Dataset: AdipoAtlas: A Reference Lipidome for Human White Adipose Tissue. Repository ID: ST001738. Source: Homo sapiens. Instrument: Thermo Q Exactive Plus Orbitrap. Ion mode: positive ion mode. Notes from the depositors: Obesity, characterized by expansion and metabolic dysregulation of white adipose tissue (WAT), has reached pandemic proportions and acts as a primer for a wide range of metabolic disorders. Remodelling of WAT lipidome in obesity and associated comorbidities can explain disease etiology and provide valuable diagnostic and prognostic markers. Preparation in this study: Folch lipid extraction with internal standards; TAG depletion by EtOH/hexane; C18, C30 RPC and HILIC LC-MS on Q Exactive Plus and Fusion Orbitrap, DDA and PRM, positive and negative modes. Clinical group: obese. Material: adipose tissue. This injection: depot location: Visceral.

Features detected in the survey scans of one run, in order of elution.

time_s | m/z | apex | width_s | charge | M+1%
1549 | 223.096 | 1.4e6 | 2 | - | -
1550 | 141.000 | 5.8e6 | 11 | - | -
1550 | 215.089 | 1.7e6 | 15 | - | -
1550 | 232.120 | 1.2e6 | 203 | - | -
1550 | 160.023 | 8.4e5 | 9 | - | -
1551 | 223.096 | 1.5e6 | 4 | - | -
1552 | 121.123 | 2.2e6 | 12 | - | -
1552 | 114.092 | 1.6e6 | 96 | - | -
1553 | 158.964 | 1.1e6 | 35 | - | -
1554 | 146.980 | 1.9e6 | 24 | - | -
1554 | 216.923 | 1.1e6 | 94 | - | -
1555 | 125.986 | 8.7e5 | 25 | - | -
1555 | 189.097 | 8.3e5 | 171 | - | -
1555 | 149.023 | 2.8e6 | 11 | - | -
1556 | 141.000 | 5.8e6 | 7 | - | -
1556 | 177.055 | 3.2e6 | 8 | - | -
1557 | 223.096 | 1.6e6 | 4 | - | -
1558 | 226.951 | 4.8e6 | 51 | - | -
1558 | 214.084 | 1.8e6 | 5 | - | -
1558 | 158.964 | 1.1e6 | 9 | - | -
1560 | 145.017 | 8.2e5 | 45 | - | -
1561 | 236.072 | 3.4e6 | 115 | - | -
1561 | 121.123 | 1.7e6 | 4 | - | -
1561 | 223.096 | 1.6e6 | 9 | - | -
1563 | 102.128 | 6.0e5 | 19 | - | -
1563 | 177.055 | 3.2e6 | 5 | - | -
1563 | 214.095 | 1.6e6 | 12 | - | -
1564 | 214.084 | 1.7e6 | 4 | - | -
1565 | 121.123 | 1.7e6 | 5 | - | -
1565 | 149.023 | 2.8e6 | 34 | - | -
1566 | 215.089 | 1.8e6 | 7 | - | -
1568 | 223.096 | 1.7e6 | 6 | - | -
1568 | 121.123 | 1.6e6 | 2 | - | -
1569 | 125.986 | 8.0e5 | 7 | - | -
1569 | 121.123 | 1.9e6 | 5 | - | -
1570 | 932.863 | 1.2e6 | 15 | 1 | 70
1570 | 937.819 | 1.1e6 | 15 | 1 | 71
1571 | 146.980 | 1.8e6 | 10 | - | -
1571 | 102.092 | 3.9e6 | 18 | - | -
1572 | 159.030 | 1.2e6 | 3 | - | -
1573 | 215.089 | 1.8e6 | 39 | - | -
1574 | 159.030 | 1.3e6 | 4 | - | -
1574 | 125.986 | 7.9e5 | 5 | - | -
1574 | 177.055 | 3.1e6 | 9 | - | -
1574 | 214.095 | 1.5e6 | 9 | - | -
1575 | 214.085 | 1.8e6 | 12 | - | -
1575 | 214.096 | 1.6e6 | 4 | - | -
1576 | 159.011 | 3.3e6 | 211 | - | -
1576 | 217.089 | 1.4e6 | 101 | - | -
1576 | 103.956 | 6.5e5 | 37 | - | -
1576 | 102.128 | 5.1e5 | 2 | - | -
1578 | 214.084 | 2.0e6 | 14 | - | -
1578 | 118.065 | 1.8e6 | 21 | - | -
1578 | 159.030 | 1.3e6 | 9 | - | -
1578 | 214.081 | 5.5e5 | 13 | - | -
1580 | 212.074 | 2.5e6 | 201 | - | -
1580 | 907.851 | 1.3e6 | 12 | - | -
1580 | 145.017 | 8.8e5 | 29 | - | -
1580 | 102.128 | 6.0e5 | 60 | - | -
1581 | 141.000 | 5.5e6 | 5 | - | -
1581 | 121.123 | 1.8e6 | 11 | - | -
1581 | 214.095 | 1.5e6 | 10 | - | -
1582 | 906.848 | 2.0e6 | 12 | - | -
1582 | 199.189 | 1.9e6 | 42 | - | -
1583 | 911.803 | 1.7e6 | 13 | 1 | 66
1583 | 927.777 | 6.8e5 | 10 | - | -
1583 | 160.023 | 7.4e5 | 2 | 1 | 11
1586 | 223.096 | 1.6e6 | 11 | - | -
1588 | 880.832 | 4.9e5 | 13 | 1 | 79
1589 | 121.123 | 2.1e6 | 11 | - | -
1590 | 159.030 | 1.3e6 | 2 | - | -
1590 | 160.023 | 1.0e6 | 10 | - | -
1590 | 158.154 | 8.7e5 | 40 | - | -
1590 | 103.956 | 6.9e5 | 11 | - | -
1591 | 216.923 | 9.0e5 | 2 | - | -
1592 | 125.986 | 9.3e5 | 19 | - | -
1594 | 146.980 | 2.0e6 | 24 | - | -
1594 | 141.000 | 5.0e6 | 5 | - | -
1595 | 214.085 | 1.8e6 | 19 | - | -
1595 | 216.923 | 9.7e5 | 5 | - | -
1597 | 223.096 | 1.6e6 | 7 | - | -
1598 | 159.030 | 1.3e6 | 6 | - | -
1599 | 114.092 | 1.6e6 | 44 | - | -
1599 | 218.084 | 7.6e5 | 404 | - | -
1600 | 149.023 | 2.7e6 | 2 | - | -
1600 | 121.123 | 1.9e6 | 7 | - | -
1600 | 186.044 | 1.1e6 | 73 | - | -
1600 | 591.496 | 8.5e5 | 108 | 1 | 40
1600 | 103.112 | 5.0e5 | 40 | - | -
1600 | 146.980 | 2.0e6 | 8 | - | -
1601 | 223.096 | 1.7e6 | 9 | - | -
1601 | 577.480 | 6.4e5 | 108 | - | -
1602 | 214.084 | 1.8e6 | 6 | - | -
1603 | 214.084 | 1.8e6 | 13 | - | -
1604 | 160.023 | 8.2e5 | 10 | - | -
1605 | 121.123 | 1.7e6 | 3 | - | -
1605 | 214.095 | 1.7e6 | 16 | - | -
1607 | 164.013 | 8.1e5 | 13 | - | -
1607 | 177.055 | 3.1e6 | 18 | - | -
1608 | 121.123 | 2.1e6 | 19 | - | -
1608 | 146.980 | 2.0e6 | 2 | - | -
1610 | 149.023 | 3.0e6 | 33 | - | -
1610 | 177.055 | 3.3e6 | 22 | - | -
1611 | 223.096 | 1.6e6 | 18 | - | -
1611 | 158.964 | 1.1e6 | 22 | - | -
1612 | 146.980 | 2.1e6 | 6 | - | -
1612 | 170.066 | 7.7e5 | 89 | - | -
1613 | 214.085 | 1.6e6 | 6 | - | -
1615 | 214.084 | 2.0e6 | 18 | - | -
1615 | 100.076 | 5.7e6 | 4 | - | -
1615 | 141.000 | 5.5e6 | 12 | - | -
1616 | 215.089 | 1.7e6 | 20 | - | -
1618 | 158.154 | 9.3e5 | 21 | - | -
1620 | 214.085 | 1.8e6 | 6 | - | -
1620 | 214.095 | 1.5e6 | 12 | - | -
1620 | 216.923 | 1.0e6 | 52 | - | -
1620 | 145.017 | 1.0e6 | 36 | - | -
1623 | 141.000 | 5.1e6 | 7 | - | -
1624 | 212.074 | 2.5e6 | 52 | - | -
1626 | 121.123 | 2.0e6 | 2 | - | -
1626 | 199.189 | 1.9e6 | 21 | 1 | 7
1627 | 144.982 | 4.7e6 | 141 | - | -
1627 | 215.095 | 5.3e5 | 7 | - | -
1628 | 214.084 | 2.1e6 | 9 | - | -
1628 | 223.096 | 1.7e6 | 3 | - | -
1629 | 146.980 | 2.2e6 | 3 | - | -
1630 | 223.096 | 1.5e6 | 11 | - | -
1631 | 121.123 | 2.3e6 | 5 | - | -
1631 | 199.189 | 1.9e6 | 25 | - | -
1631 | 164.013 | 9.3e5 | 26 | - | -
1631 | 201.058 | 5.0e5 | 60 | - | -
1631 | 103.112 | 4.8e5 | 44 | - | -
1633 | 141.000 | 5.5e6 | 10 | - | -
1633 | 160.023 | 9.0e5 | 33 | - | -
1633 | 159.030 | 1.4e6 | 36 | 1 | 9
1633 | 119.086 | 5.4e5 | 210 | - | -
1634 | 177.055 | 3.2e6 | 5 | - | -
1634 | 158.964 | 1.1e6 | 17 | - | -
1635 | 146.980 | 2.2e6 | 2 | - | -
1636 | 214.095 | 1.7e6 | 21 | 1 | 11
1637 | 158.154 | 8.1e5 | 6 | - | -
1638 | 121.123 | 1.9e6 | 7 | - | -
1638 | 141.000 | 5.0e6 | 4 | - | -
1638 | 177.055 | 3.0e6 | 5 | - | -
1640 | 284.295 | 6.0e5 | 161 | - | -
1641 | 141.000 | 5.9e6 | 4 | 1 | 7
1642 | 177.055 | 3.1e6 | 10 | - | -
1642 | 215.089 | 1.8e6 | 4 | - | -
1642 | 223.096 | 1.6e6 | 5 | - | -
1642 | 160.023 | 8.4e5 | 12 | - | -
1644 | 141.000 | 5.1e6 | 3 | - | -
1644 | 214.085 | 1.6e6 | 15 | - | -
1645 | 164.013 | 1.1e6 | 10 | - | -
1645 | 121.123 | 1.9e6 | 8 | - | -
1647 | 215.089 | 1.6e6 | 26 | - | -
1647 | 158.964 | 1.3e6 | 5 | - | -
1647 | 294.939 | 5.2e5 | 155 | - | -
1647 | 498.901 | 7.0e5 | 14 | - | -
1647 | 566.889 | 4.8e5 | 17 | - | -
1648 | 226.951 | 5.7e6 | 56 | - | -
1648 | 430.914 | 1.2e6 | 125 | - | -
1648 | 362.926 | 1.1e6 | 155 | - | -
1648 | 102.128 | 7.7e5 | 16 | 1 | 7
1648 | 492.884 | 5.5e5 | 8 | - | -
1649 | 223.096 | 1.3e6 | 3 | - | -
1649 | 145.017 | 2.2e6 | 7 | - | -
1649 | 170.066 | 1.5e6 | 11 | 1 | 16
1650 | 189.097 | 1.9e6 | 7 | 1 | 8
1650 | 424.897 | 8.6e5 | 10 | - | -
1650 | 356.909 | 8.3e5 | 8 | - | -
1650 | 164.921 | 6.4e5 | 9 | - | -
1650 | 147.050 | 5.7e5 | 6 | 1 | 11
1650 | 288.922 | 2.3e6 | 8 | 1 | 4
1650 | 252.045 | 1.6e6 | 8 | 1 | 13
1650 | 272.944 | 6.9e5 | 7 | - | -
1650 | 194.118 | 5.9e5 | 11 | 1 | 23
1650 | 141.113 | 5.1e5 | 7 | - | -
1651 | 220.935 | 1.6e6 | 9 | 1 | 4
1651 | 418.880 | 9.0e5 | 4 | - | -
1651 | 113.108 | 6.4e5 | 6 | - | -
1651 | 486.867 | 5.1e5 | 3 | - | -
1652 | 163.028 | 3.4e6 | 3 | - | -
1652 | 350.892 | 1.6e6 | 6 | 1 | 5
1652 | 758.569 | 9.5e5 | 2 | - | -
1652 | 160.023 | 7.2e5 | 17 | - | -
1653 | 143.997 | 1.7e6 | 3 | - | -
1653 | 152.947 | 9.1e5 | 16 | - | -
1654 | 480.850 | 7.2e5 | 6 | 1 | 10
1654 | 215.096 | 5.8e5 | 9 | - | -
1654 | 246.101 | 1.0e6 | 7 | - | -
1654 | 223.085 | 9.8e5 | 10 | - | -
1654 | 133.960 | 7.8e5 | 3 | - | -
1654 | 342.962 | 5.5e5 | 8 | - | -
1654 | 542.821 | 4.8e5 | 10 | - | -
1654 | 335.032 | 4.7e5 | 7 | - | -
1655 | 131.962 | 2.4e6 | 4 | - | -
1655 | 282.905 | 1.5e6 | 11 | - | -
1655 | 183.044 | 6.2e5 | 5 | - | -
1655 | 143.997 | 2.4e6 | 2 | - | -
1656 | 232.928 | 1.0e6 | 11 | - | -
1656 | 274.975 | 1.0e6 | 9 | - | -
1656 | 214.085 | 9.5e5 | 4 | - | -
1656 | 344.875 | 9.1e5 | 9 | - | -
1656 | 292.986 | 8.3e5 | 9 | - | -
1656 | 163.028 | 4.4e6 | 8 | 1 | 5
1656 | 214.084 | 1.5e6 | 13 | - | -
1656 | 412.863 | 8.3e5 | 9 | - | -
1656 | 362.886 | 6.9e5 | 9 | - | -
1657 | 131.962 | 3.1e6 | 2 | - | -
1657 | 204.054 | 1.7e6 | 10 | - | -
1657 | 273.955 | 9.2e5 | 8 | - | -
1657 | 227.070 | 7.5e5 | 9 | - | -
1657 | 300.915 | 6.6e5 | 11 | - | -
1657 | 404.933 | 5.8e5 | 8 | - | -
1657 | 168.016 | 5.1e5 | 10 | - | -
1657 | 141.000 | 4.7e6 | 6 | - | -
1657 | 143.997 | 2.7e6 | 9 | - | -
1657 | 118.065 | 2.3e6 | 73 | - | -
1657 | 214.917 | 2.1e6 | 10 | - | -
1657 | 144.979 | 1.9e6 | 8 | - | -
1657 | 233.915 | 7.3e5 | 16 | - | -
1657 | 129.979 | 5.3e5 | 10 | - | -
1658 | 474.833 | 8.4e5 | 8 | - | -
1658 | 133.960 | 1.4e6 | 4 | - | -
1658 | 235.913 | 5.5e5 | 15 | - | -
1658 | 183.044 | 5.0e5 | 5 | - | -
1659 | 242.881 | 1.6e6 | 15 | - | -
1659 | 255.944 | 1.5e6 | 10 | - | -
1659 | 185.023 | 7.1e5 | 9 | - | -
1659 | 316.002 | 6.0e5 | 9 | - | -
1659 | 246.876 | 5.4e5 | 12 | - | -
1660 | 165.017 | 1.7e6 | 9 | - | -
1661 | 244.879 | 1.4e6 | 15 | - | -
1661 | 210.010 | 5.1e5 | 9 | - | -
1661 | 224.128 | 1.8e6 | 14 | 1 | 13
1661 | 226.913 | 1.4e6 | 12 | - | -
1661 | 266.961 | 8.7e5 | 10 | - | -
1661 | 268.960 | 7.6e5 | 9 | - | -
1661 | 192.976 | 6.9e5 | 12 | - | -
1662 | 118.065 | 2.2e6 | 11 | - | -
1662 | 147.977 | 1.5e6 | 20 | - | -
1662 | 145.215 | 5.5e5 | 21 | - | -
1662 | 190.979 | 1.1e6 | 15 | - | -
1662 | 151.950 | 9.9e5 | 12 | 1 | 19
1662 | 106.958 | 6.1e5 | 12 | - | -
1663 | 145.979 | 3.0e6 | 12 | - | -
1663 | 256.906 | 5.2e5 | 10 | - | -
1663 | 194.975 | 4.9e5 | 11 | - | -
1663 | 131.962 | 4.0e6 | 7 | - | -
1663 | 252.909 | 1.9e6 | 12 | - | -
1663 | 133.960 | 1.9e6 | 11 | - | -
1663 | 149.953 | 1.8e6 | 11 | - | -
1663 | 254.908 | 1.6e6 | 12 | - | -
1663 | 224.914 | 1.4e6 | 12 | - | -
1664 | 141.000 | 3.3e6 | 6 | - | -
1664 | 148.953 | 9.2e5 | 18 | - | -
1664 | 153.948 | 6.7e5 | 12 | - | -
1664 | 144.749 | 6.5e5 | 21 | - | -
1665 | 189.980 | 1.1e6 | 21 | - | -
1665 | 214.095 | 9.7e5 | 7 | - | -
1666 | 214.084 | 8.7e5 | 8 | - | -
1666 | 145.979 | 2.4e6 | 3 | - | -
1668 | 102.092 | 2.4e6 | 14 | - | -
1668 | 278.911 | 4.9e5 | 23 | - | -
1669 | 191.978 | 5.1e5 | 20 | - | -
1670 | 214.095 | 7.3e5 | 17 | - | -
1670 | 143.997 | 1.0e6 | 16 | - | -
1673 | 214.084 | 6.3e5 | 9 | - | -
1674 | 214.085 | 7.7e5 | 8 | - | -
1675 | 147.984 | 4.8e6 | 3 | - | -
1676 | 118.065 | 2.2e6 | 16 | - | -
1676 | 102.092 | 2.2e6 | 2 | - | -
1677 | 147.984 | 4.5e6 | 3 | - | -
1679 | 164.013 | 3.5e6 | 11 | - | -
1679 | 125.986 | 4.0e6 | 5 | - | -
1680 | 131.962 | 1.5e6 | 8 | - | -
1680 | 144.979 | 1.2e6 | 10 | - | -
1681 | 102.092 | 1.7e6 | 6 | - | -
1683 | 141.000 | 2.5e6 | 8 | - | -
1684 | 214.084 | 7.4e5 | 11 | - | -
1685 | 114.092 | 8.0e5 | 11 | - | -
1686 | 102.092 | 2.4e6 | 8 | - | -
1686 | 144.985 | 9.8e5 | 6 | - | -
1687 | 118.066 | 1.9e6 | 4 | - | -
1688 | 123.965 | 3.9e6 | 13 | - | -
1688 | 141.000 | 2.5e6 | 4 | - | -
1689 | 100.076 | 5.9e6 | 3 | - | -
1690 | 125.986 | 2.5e6 | 6 | - | -
1690 | 214.084 | 6.6e5 | 6 | - | -
1691 | 216.085 | 4.5e6 | 73 | - | -
1691 | 141.000 | 2.6e6 | 11 | - | -
1691 | 144.980 | 7.6e5 | 5 | - | -
1692 | 118.065 | 2.2e6 | 6 | - | -
1694 | 131.962 | 7.0e5 | 5 | - | -
1695 | 166.011 | 5.5e5 | 14 | - | -
1695 | 147.984 | 1.8e6 | 3 | - | -
1695 | 145.979 | 6.4e5 | 16 | - | -
1696 | 100.076 | 5.6e6 | 3 | - | -
1697 | 131.962 | 6.6e5 | 3 | - | -
1699 | 125.986 | 2.2e6 | 6 | - | -
1699 | 118.065 | 2.0e6 | 4 | - | -
1700 | 100.076 | 4.9e6 | 4 | - | -
1700 | 144.979 | 5.7e5 | 6 | - | -
1701 | 141.000 | 2.4e6 | 7 | - | -
1701 | 214.084 | 7.5e5 | 10 | - | -
1702 | 118.065 | 1.9e6 | 3 | - | -
1702 | 131.962 | 5.2e5 | 17 | - | -
1704 | 164.013 | 8.6e5 | 3 | - | -
1704 | 147.984 | 1.3e6 | 9 | - | -
1705 | 158.027 | 5.1e6 | 3 | - | -
1705 | 100.076 | 5.8e6 | 3 | - | -
1705 | 114.092 | 8.1e5 | 27 | - | -
1706 | 102.092 | 2.1e6 | 20 | - | -
1706 | 100.076 | 5.2e6 | 2 | - | -
1707 | 158.027 | 5.4e6 | 2 | - | -
1707 | 141.000 | 2.3e6 | 5 | - | -
1708 | 214.084 | 6.3e5 | 15 | - | -
1709 | 118.065 | 2.1e6 | 7 | - | -
1709 | 164.921 | 7.2e5 | 37 | - | -
1710 | 121.966 | 3.4e6 | 4 | - | -
1710 | 164.013 | 6.6e5 | 2 | - | -
1712 | 105.954 | 2.6e6 | 4 | - | -
1712 | 141.000 | 2.3e6 | 3 | - | -
1712 | 125.986 | 2.0e6 | 3 | - | -
1714 | 118.065 | 2.0e6 | 4 | - | -
1714 | 164.013 | 6.8e5 | 11 | - | -
1716 | 141.000 | 2.3e6 | 7 | - | -
1717 | 118.065 | 2.1e6 | 7 | - | -
1717 | 214.084 | 6.4e5 | 7 | - | -
1717 | 226.951 | 4.8e5 | 38 | - | -
1718 | 100.076 | 5.5e6 | 6 | - | -
1719 | 105.954 | 2.1e6 | 16 | - | -
1719 | 103.956 | 5.1e6 | 4 | - | -
1720 | 167.013 | 1.2e6 | 12 | - | -
1720 | 164.921 | 5.9e5 | 2 | - | -
1721 | 100.076 | 4.8e6 | 2 | - | -
1722 | 214.084 | 7.6e5 | 12 | - | -
1723 | 125.986 | 1.9e6 | 17 | - | -
1724 | 100.076 | 5.7e6 | 13 | - | -
1724 | 167.013 | 1.2e6 | 5 | - | -
1724 | 164.013 | 5.0e5 | 8 | - | -
1725 | 147.984 | 7.3e5 | 2 | - | -
1727 | 141.000 | 2.4e6 | 9 | - | -
1728 | 149.023 | 5.2e5 | 11 | - | -
1729 | 102.092 | 2.2e6 | 17 | - | -
1729 | 210.058 | 7.4e5 | 113 | - | -
1729 | 164.921 | 6.2e5 | 15 | - | -
1730 | 103.956 | 4.2e6 | 4 | - | -
1731 | 141.000 | 2.6e6 | 10 | - | -
1731 | 214.095 | 7.0e5 | 87 | - | -
1731 | 118.065 | 2.0e6 | 13 | - | -
1732 | 214.085 | 5.1e5 | 3 | - | -
1734 | 158.027 | 5.4e6 | 2 | - | -
1734 | 100.076 | 5.4e6 | 6 | - | -
1736 | 105.954 | 1.6e6 | 4 | - | -
1736 | 177.055 | 5.2e5 | 31 | 1 | 14
1737 | 101.080 | 5.4e5 | 8 | - | -
1737 | 214.084 | 7.5e5 | 11 | - | -
1738 | 118.065 | 2.1e6 | 8 | - | -
1738 | 147.984 | 6.5e5 | 4 | - | -
1739 | 105.954 | 1.6e6 | 4 | - | -
1740 | 199.189 | 1.3e6 | 3 | - | -
1740 | 141.000 | 2.4e6 | 16 | - | -
1740 | 214.084 | 7.1e5 | 13 | - | -
1740 | 177.055 | 4.7e5 | 27 | - | -
1743 | 164.921 | 6.1e5 | 6 | - | -
1743 | 105.954 | 1.5e6 | 4 | - | -
1744 | 171.149 | 5.6e5 | 16 | - | -
1745 | 288.922 | 7.5e5 | 95 | - | -
1745 | 147.984 | 5.9e5 | 8 | - | -
1747 | 101.080 | 4.9e5 | 6 | 1 | 7
1747 | 105.954 | 1.3e6 | 3 | - | -
1748 | 212.074 | 1.2e6 | 20 | - | -
1749 | 100.076 | 5.1e6 | 3 | - | -
1749 | 226.951 | 5.0e5 | 21 | - | -
1752 | 171.149 | 5.2e5 | 10 | - | -
1752 | 105.954 | 1.4e6 | 6 | - | -
1752 | 215.089 | 6.5e5 | 8 | - | -
1753 | 158.027 | 5.8e6 | 4 | 1 | 7
1753 | 118.065 | 2.0e6 | 7 | - | -
1753 | 103.956 | 2.9e6 | 8 | - | -
1753 | 214.084 | 6.1e5 | 10 | - | -
1754 | 149.023 | 5.7e5 | 16 | - | -
1755 | 125.986 | 1.8e6 | 9 | - | -
1756 | 226.951 | 4.7e5 | 3 | - | -
1757 | 164.921 | 5.3e5 | 12 | - | -
1758 | 141.000 | 2.3e6 | 5 | - | -
1758 | 105.954 | 1.2e6 | 6 | - | -
1758 | 147.984 | 5.1e5 | 7 | - | -
1758 | 158.027 | 5.8e6 | 5 | 1 | 7
1759 | 214.084 | 7.0e5 | 10 | - | -
1760 | 118.065 | 2.1e6 | 6 | - | -
1761 | 171.149 | 5.1e5 | 7 | - | -
1762 | 103.956 | 2.8e6 | 9 | - | -
1762 | 118.065 | 2.0e6 | 2 | - | -
1762 | 215.089 | 6.3e5 | 8 | - | -
1763 | 214.085 | 6.9e5 | 4 | - | -
1763 | 101.080 | 5.0e5 | 6 | 1 | 6
1765 | 214.085 | 6.0e5 | 13 | - | -
1767 | 101.080 | 5.1e5 | 9 | - | -
